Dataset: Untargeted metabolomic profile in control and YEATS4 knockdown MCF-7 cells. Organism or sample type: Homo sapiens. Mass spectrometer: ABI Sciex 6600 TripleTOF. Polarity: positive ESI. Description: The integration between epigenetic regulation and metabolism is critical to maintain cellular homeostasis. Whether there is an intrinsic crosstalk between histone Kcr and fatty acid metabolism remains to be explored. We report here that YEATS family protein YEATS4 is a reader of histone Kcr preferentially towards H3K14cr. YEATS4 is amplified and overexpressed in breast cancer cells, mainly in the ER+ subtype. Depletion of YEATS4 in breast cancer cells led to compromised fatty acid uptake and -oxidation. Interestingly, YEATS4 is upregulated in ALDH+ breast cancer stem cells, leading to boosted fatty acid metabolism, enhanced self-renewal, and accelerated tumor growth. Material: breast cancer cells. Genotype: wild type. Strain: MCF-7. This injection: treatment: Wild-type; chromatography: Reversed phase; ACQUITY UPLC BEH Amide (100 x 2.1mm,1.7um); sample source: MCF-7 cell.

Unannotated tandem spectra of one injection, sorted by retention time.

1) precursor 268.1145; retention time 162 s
strong (>30%): 136.0673

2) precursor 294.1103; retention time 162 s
strong (>30%): 136.0656

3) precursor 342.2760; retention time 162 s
strong (>30%): 85.0291
medium (5-30%): 136.0624 144.1055 342.2775 283.1980 60.0850 83.0848 121.1046 163.1512

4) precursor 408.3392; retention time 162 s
strong (>30%): 408.3403 125.0051 184.0797 86.0990
medium (5-30%): 60.0828
weak (<5%): 166.0668 71.0738 136.0689

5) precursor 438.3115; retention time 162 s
strong (>30%): 408.3431
medium (5-30%): 184.0778 266.2950 125.0019 193.0548 284.3083 44.0515 60.0828 86.1003 136.0656 420.3031 438.3093
weak (<5%): 58.0587 96.9262 114.0723 155.0158 166.0523 177.1091

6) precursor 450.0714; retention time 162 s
strong (>30%): 136.0640
medium (5-30%): 450.0709
weak (<5%): 114.0708 119.0365 266.2927 278.9851 288.7807 296.9989 438.3269

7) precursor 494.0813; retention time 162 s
strong (>30%): 184.0797
weak (<5%): 136.0656

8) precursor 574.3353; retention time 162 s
strong (>30%): 184.0778 262.0623
medium (5-30%): 494.3781
weak (<5%): 104.1096 136.0624 476.3682 494.0813 540.2684

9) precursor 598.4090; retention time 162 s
strong (>30%): 598.4131 104.1096 184.0816
medium (5-30%): 580.4021
weak (<5%): 136.0673 262.0714 60.0828 86.0990 415.3334 574.4080

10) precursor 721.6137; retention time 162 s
strong (>30%): 184.0778 598.4131
medium (5-30%): 345.0104 59.0621 104.1153 343.0111 347.0103 580.4123 44.9779 86.1016 96.1267 99.9251 145.8179 210.1255 270.7812 293.1701 300.7722 303.1117

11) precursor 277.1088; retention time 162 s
strong (>30%): 146.0335 88.0292 100.0221 134.0258 149.0327 57.0724 58.0737 81.0504 90.0302 121.9536 132.0870 139.0374 157.0469 158.0877 200.0530 200.8131 231.0958 235.0651

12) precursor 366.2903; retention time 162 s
strong (>30%): 44.0515 136.0640
medium (5-30%): 85.0330 67.9062 80.9517 146.0318 161.1362 165.9310 188.1596 254.9651 293.1292 306.8865 232.0197 233.2308 236.2603 238.1781 239.9578 240.1668

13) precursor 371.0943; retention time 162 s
strong (>30%): 136.0656
medium (5-30%): 112.0535 129.0567 190.0245

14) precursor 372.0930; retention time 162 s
strong (>30%): 136.0656
weak (<5%): 191.0274

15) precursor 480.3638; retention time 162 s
strong (>30%): 480.3641
medium (5-30%): 104.1081 136.0656 339.3018 240.1080 86.0977 184.0797
weak (<5%): 181.0301 125.0019 60.0839 166.0686 57.0724 71.0774 81.0731 97.0687 109.0993 121.1015 137.0675

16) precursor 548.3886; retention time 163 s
strong (>30%): 184.0778 104.1081 548.3835
medium (5-30%): 227.1794 526.4003 530.3705 86.0990 385.3051 120.9670
weak (<5%): 69.0634 105.1143 133.0871 153.9206 185.0802 258.8055 300.1169 326.2632 411.2079

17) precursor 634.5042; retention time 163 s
strong (>30%): 634.5031
medium (5-30%): 104.1096 184.0778 548.3966 616.5005 518.3350
weak (<5%): 77.0361 86.1003 151.8302 152.0555 223.1033 258.1277 265.7013 277.8150 278.3446 360.6824 398.6659 408.1983

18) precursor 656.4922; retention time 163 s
strong (>30%): 656.4936 634.5031
medium (5-30%): 104.1110 184.0778 72.0833 506.2192 638.4777 40.9309 71.0868 75.0679 122.1182 143.1085 185.0802 188.9411 197.1516 248.0825 310.1449 330.8511

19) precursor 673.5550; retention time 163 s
strong (>30%): 184.0816
medium (5-30%): 673.5559
weak (<5%): 655.5289 656.5008

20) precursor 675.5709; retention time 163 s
strong (>30%): 184.0797
medium (5-30%): 675.5781

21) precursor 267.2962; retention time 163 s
strong (>30%): 151.0690
medium (5-30%): 177.0807 134.0386 136.0671 99.0475 73.0289 117.0619

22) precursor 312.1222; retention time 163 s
strong (>30%): 136.0638
medium (5-30%): 151.0690
weak (<5%): 99.0503 117.0589 134.0386 251.1150

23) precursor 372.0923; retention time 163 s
strong (>30%): 136.0654
weak (<5%): 191.0213

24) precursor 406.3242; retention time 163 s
strong (>30%): 136.0671 406.3258 86.0988 184.0794
medium (5-30%): 60.0816 125.0064 269.1252 91.9389 96.9025 101.0026 113.0926 119.0363 137.0722 166.0720 192.9959 223.0567 264.2757 270.1267

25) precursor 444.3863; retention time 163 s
strong (>30%): 444.3847 85.0303 96.9260 406.3173
medium (5-30%): 46.9240 136.0687 137.0623 184.0794 255.1644 311.2318 323.2236 340.0264 360.9889 367.2964 275.8387 278.7781 282.0776 283.0509

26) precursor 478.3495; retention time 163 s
strong (>30%): 478.3510
medium (5-30%): 104.1151 240.1098 86.0988 67.0541 96.9246 122.9051 136.0720 142.9419 181.0318 184.0832 254.3143 263.3056 290.1048 337.2824 355.0775 365.1422 379.9686

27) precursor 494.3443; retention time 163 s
strong (>30%): 184.0813

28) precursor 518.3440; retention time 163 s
strong (>30%): 184.0794

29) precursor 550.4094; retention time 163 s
strong (>30%): 550.4052 184.0794 104.1108
medium (5-30%): 532.3880
weak (<5%): 258.1183 86.0988

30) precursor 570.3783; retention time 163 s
strong (>30%): 184.0775 550.4084
medium (5-30%): 104.1108 570.3790 532.3977
weak (<5%): 136.0687 86.1014 105.1098 185.0760 186.0869 375.3829 552.3819
